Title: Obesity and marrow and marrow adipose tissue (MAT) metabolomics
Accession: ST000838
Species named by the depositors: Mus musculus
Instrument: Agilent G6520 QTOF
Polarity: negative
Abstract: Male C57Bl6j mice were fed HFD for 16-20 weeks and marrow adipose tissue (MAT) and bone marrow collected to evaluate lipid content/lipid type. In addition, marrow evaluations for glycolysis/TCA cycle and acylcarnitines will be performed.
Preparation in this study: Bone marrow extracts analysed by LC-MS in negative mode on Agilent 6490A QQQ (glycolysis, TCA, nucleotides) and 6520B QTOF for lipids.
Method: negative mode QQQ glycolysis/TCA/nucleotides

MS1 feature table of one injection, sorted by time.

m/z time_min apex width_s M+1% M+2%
258.981 4.74 1.3e3 40 - -
376.148 4.74 9.7e2 20 - -
514.278 4.74 9.0e2 10 - -
345.153 4.76 1.5e3 15 - -
208.934 4.78 2.1e3 82 - -
175.081 4.78 1.8e3 10 - -
286.912 4.78 1.2e3 44 - -
165.049 4.78 1.0e3 8 - -
254.000 4.78 9.8e2 8 - -
465.295 4.79 1.9e3 7 - -
80.916 4.81 1.2e3 31 - -
182.057 4.81 8.9e2 25 - -
57.034 4.83 8.7e2 21 - -
163.042 4.84 9.8e2 10 - -
331.129 4.88 1.6e3 25 - -
119.041 4.88 1.4e3 11 - -
172.958 4.88 1.0e3 86 - -
248.041 4.88 9.2e2 13 - -
210.932 4.89 1.0e3 37 - -
345.150 4.89 8.6e2 16 - -
159.064 4.89 8.5e2 15 - -
132.082 4.91 1.1e3 7 - -
189.037 4.94 1.6e3 8 - -
241.216 4.94 9.8e2 41 - -
119.044 4.96 1.6e3 7 - -
143.038 4.96 9.0e2 15 - -
217.087 4.98 2.1e3 10 - -
189.034 4.98 1.5e3 19 - -
292.066 4.99 2.3e3 11 - -
175.086 5.01 2.0e3 37 - -
216.035 5.01 1.0e3 10 - -
126.005 5.06 1.4e3 17 - -
271.004 5.08 1.8e3 19 - -
161.044 5.08 1.0e3 6 - -
234.046 5.08 9.3e2 8 - -
175.043 5.09 2.9e3 60 - -
217.084 5.09 1.4e3 6 - -
327.235 5.11 9.4e2 9 - -
321.083 5.11 8.7e2 14 - -
122.033 5.11 8.1e2 12 - -
